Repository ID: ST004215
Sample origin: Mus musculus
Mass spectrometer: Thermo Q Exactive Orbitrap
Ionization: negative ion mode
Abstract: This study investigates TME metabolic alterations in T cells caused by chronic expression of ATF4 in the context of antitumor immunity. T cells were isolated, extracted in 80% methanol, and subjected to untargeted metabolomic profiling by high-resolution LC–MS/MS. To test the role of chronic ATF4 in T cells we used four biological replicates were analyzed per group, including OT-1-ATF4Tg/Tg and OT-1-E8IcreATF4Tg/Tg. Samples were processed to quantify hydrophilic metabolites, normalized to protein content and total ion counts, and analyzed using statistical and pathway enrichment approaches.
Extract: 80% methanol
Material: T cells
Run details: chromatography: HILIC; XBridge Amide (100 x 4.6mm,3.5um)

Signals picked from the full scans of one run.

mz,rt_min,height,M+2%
131.0843,11.67,1.4e5,-
116.2026,11.67,1.1e5,-
376.9065,11.67,9.7e4,-
278.9289,11.67,9.1e4,-
532.9241,11.67,9.1e4,-
116.0760,11.67,8.4e4,-
221.0305,11.67,8.3e4,-
130.1045,11.67,6.2e4,-
128.1872,11.67,6.1e4,-
119.1711,11.67,5.0e4,-
138.0561,11.67,2.6e4,-
294.9604,11.69,3.0e5,-
180.0377,11.69,5.0e4,-
166.9751,11.69,4.0e4,-
127.8833,11.69,3.8e4,-
118.0226,11.69,3.6e4,-
252.1087,11.69,3.0e4,-
119.0170,11.72,3.6e5,-
376.9636,11.72,2.2e5,-
516.9508,11.72,1.5e5,-
196.9831,11.72,1.1e5,-
598.9544,11.72,9.4e4,-
224.9781,11.72,7.3e4,-
524.9374,11.72,7.1e4,-
197.0485,11.72,5.5e4,-
192.0877,11.72,4.3e4,-
500.9770,11.75,3.4e5,-
120.0383,11.75,2.8e5,-
426.0223,11.75,2.4e5,-
141.1950,11.75,1.6e5,-
262.9549,11.75,1.0e5,-
227.2016,11.75,9.8e4,-
458.9665,11.75,9.0e4,-
344.9588,11.75,9.0e4,-
269.0043,11.75,8.2e4,-
445.0531,11.75,6.4e4,-
141.0337,11.78,3.7e5,-
130.0925,11.78,2.5e5,-
89.0286,11.78,1.3e5,-
688.9479,11.78,1.1e5,-
157.0868,11.78,9.1e4,-
306.9816,11.78,8.9e4,-
351.0075,11.78,8.7e4,-
89.0345,11.78,8.5e4,-
448.0044,11.78,7.0e4,-
606.9417,11.78,6.6e4,-
460.9593,11.78,6.6e4,-
502.9748,11.78,5.9e4,-
486.9826,11.78,4.6e4,-
442.9927,11.80,2.8e5,-
582.9815,11.80,2.1e5,-
82.0032,11.80,1.6e5,-
664.9851,11.80,1.5e5,-
210.0286,11.80,1.5e5,-
508.9638,11.80,1.3e5,-
569.0082,11.80,1.2e5,-
296.9523,11.80,1.0e5,-
146.9833,11.80,7.7e4,-
232.0101,11.80,7.7e4,-
141.0073,11.83,4.2e5,-
672.9722,11.83,2.2e5,-
141.0031,11.83,1.9e5,-
426.9614,11.83,1.2e5,-
89.0026,11.83,1.1e5,-
732.0191,11.83,1.1e5,-
568.9862,11.83,1.0e5,-
267.0905,11.83,6.0e4,-
178.9728,11.83,5.7e4,-
265.0746,11.83,4.7e4,-
141.0292,11.86,3.5e5,-
211.0587,11.86,2.0e5,-
590.9684,11.86,1.5e5,-
524.9946,11.86,1.3e5,-
746.9896,11.86,1.0e5,-
256.2362,11.86,9.7e4,-
388.9847,11.86,6.7e4,-
185.0430,11.86,5.8e4,-
130.0592,11.89,2.7e5,-
210.0382,11.89,2.4e5,-
170.0436,11.89,2.2e5,-
813.0200,11.89,2.0e5,-
82.0032,11.89,1.9e5,-
487.0013,11.89,1.6e5,-
89.0148,11.89,8.6e4,-
140.9926,11.91,1.7e5,-
754.9795,11.91,1.5e5,-
157.0119,11.94,2.3e5,-
378.9561,11.94,8.6e4,-
705.9902,11.94,8.4e4,-
115.0512,11.94,6.2e4,-
210.0080,11.94,6.2e4,-
568.0106,11.97,1.4e5,-
222.6738,11.97,1.2e5,-
87.0202,11.97,1.2e5,-
253.2172,11.97,1.1e5,-
220.0826,11.97,7.5e4,-
206.0048,11.97,4.9e4,-
530.0068,11.97,4.4e4,-
169.0119,12.00,1.5e5,-
139.0512,12.00,1.3e5,-
